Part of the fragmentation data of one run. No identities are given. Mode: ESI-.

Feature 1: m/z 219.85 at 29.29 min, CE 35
201.74 100
204.86 42
175.16 13
172.90 10
193.19 7
146.14 6
92.97 5
159.02 4
181.77 3
127.01 3

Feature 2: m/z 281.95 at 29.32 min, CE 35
235.89 100
237.92 9
246.00 7
264.16 4
253.67 4

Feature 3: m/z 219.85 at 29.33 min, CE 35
201.97 100
201.23 52
204.74 19
220.00 17
176.02 13
144.96 5
183.77 5
174.85 5
158.77 3
203.02 3

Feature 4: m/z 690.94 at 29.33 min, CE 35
681.60 100
644.64 83
659.93 66
672.88 45
669.05 44
628.59 34
603.72 24

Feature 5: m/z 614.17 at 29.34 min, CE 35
545.60 100
504.94 83
567.82 64
568.85 33
597.10 28
275.13 25
570.34 24
584.70 21
540.94 15
477.81 12
604.92 12
377.86 10
517.98 10

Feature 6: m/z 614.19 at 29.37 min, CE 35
596.40 100
598.82 28
451.10 27
515.54 26
576.21 25
514.93 23
545.84 20
551.00 19
531.01 18
517.68 16

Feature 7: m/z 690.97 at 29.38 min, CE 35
644.70 100
681.38 65
547.07 64
673.35 46
667.25 44
672.63 40
690.78 40
645.64 35
591.96 16
642.83 9
629.64 9
662.75 7

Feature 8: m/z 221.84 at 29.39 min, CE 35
203.85 100
177.90 20
221.97 8
185.81 7
176.19 6
166.19 4
206.82 3

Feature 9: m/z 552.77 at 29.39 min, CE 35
533.16 100
484.93 46
424.14 38
509.02 30
507.12 26
463.05 21

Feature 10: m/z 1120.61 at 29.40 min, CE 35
1120.31 100

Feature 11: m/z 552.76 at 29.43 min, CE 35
405.55 100
534.99 77
525.97 63
515.04 36
553.02 34
223.09 28
514.22 27
491.24 25
462.92 21
543.94 21
490.36 18
484.83 12

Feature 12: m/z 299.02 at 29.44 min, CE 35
253.11 100
281.11 4

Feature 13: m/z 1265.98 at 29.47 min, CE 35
1105.96 100
1006.06 6

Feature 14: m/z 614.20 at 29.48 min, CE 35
595.41 100
567.83 51
596.25 48
572.66 43
597.47 39
578.15 30
568.57 18
594.07 15

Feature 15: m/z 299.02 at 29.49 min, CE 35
252.99 100
206.98 4

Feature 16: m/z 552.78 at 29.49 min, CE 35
529.38 100
531.26 92
507.04 74
518.01 73
544.55 56
543.67 50
511.44 39
534.89 27
494.01 26
522.66 17
463.16 16
338.65 13
310.88 6

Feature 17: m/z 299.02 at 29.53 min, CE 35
253.02 100

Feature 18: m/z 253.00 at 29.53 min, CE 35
207.06 100
209.07 5

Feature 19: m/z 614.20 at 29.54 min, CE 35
468.55 100
525.06 80
590.81 71
614.22 57
570.95 54
568.01 49
595.88 42
592.91 40
541.16 24
423.22 18

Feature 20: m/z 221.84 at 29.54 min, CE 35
203.95 100
177.93 39
194.30 22
221.83 9
215.00 6
183.93 6
206.67 5
191.78 5

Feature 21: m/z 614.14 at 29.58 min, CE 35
290.29 100
517.95 56
540.58 48
596.91 47
555.87 44
596.10 42
542.06 42
570.01 40
591.02 39
480.11 38
567.97 35
605.88 33
594.83 25
358.21 23
604.34 21
353.96 19
329.94 19
558.84 15
578.15 14

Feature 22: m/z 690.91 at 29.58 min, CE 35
681.43 100
690.91 82
647.37 78
644.99 73
595.13 69
576.88 44
603.37 38
622.76 17
607.24 16
668.00 10

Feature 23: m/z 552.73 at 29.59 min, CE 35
287.34 100
472.96 48
484.89 33
431.41 26
552.85 26
534.90 12
533.82 9

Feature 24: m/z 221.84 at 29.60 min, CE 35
203.89 100
177.89 13
177.23 9
206.78 7
175.99 6
204.88 4

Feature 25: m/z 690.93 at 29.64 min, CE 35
625.70 100
645.08 88
647.22 88
674.85 63
623.02 53
654.62 43
645.80 39
619.97 35

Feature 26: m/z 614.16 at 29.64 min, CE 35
595.75 100
605.74 57
329.71 55
604.93 43
567.79 38
593.84 35
569.74 35
590.66 30
568.93 28
442.06 25
526.15 22
552.98 20
466.69 15
524.08 11
584.81 7

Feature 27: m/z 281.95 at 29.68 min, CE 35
235.95 100
245.85 4
237.97 4
263.98 3

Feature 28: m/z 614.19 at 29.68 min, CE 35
582.74 100
571.41 61
596.17 49
467.97 36
546.32 35
590.81 15
514.95 11

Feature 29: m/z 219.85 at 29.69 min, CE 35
201.77 100
201.16 18
175.49 13
204.90 12
219.82 11
176.23 9
183.95 7
135.00 6
173.80 6
145.91 5
189.86 4

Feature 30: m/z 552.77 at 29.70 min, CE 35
534.64 100
529.29 68
506.90 64
552.99 60
508.46 40
506.21 36
533.89 34
269.71 11

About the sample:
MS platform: LTQ-FT (Thermo Fisher Scientific)
Sample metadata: blank or medium control
Title: LC-MS analysis of parsley
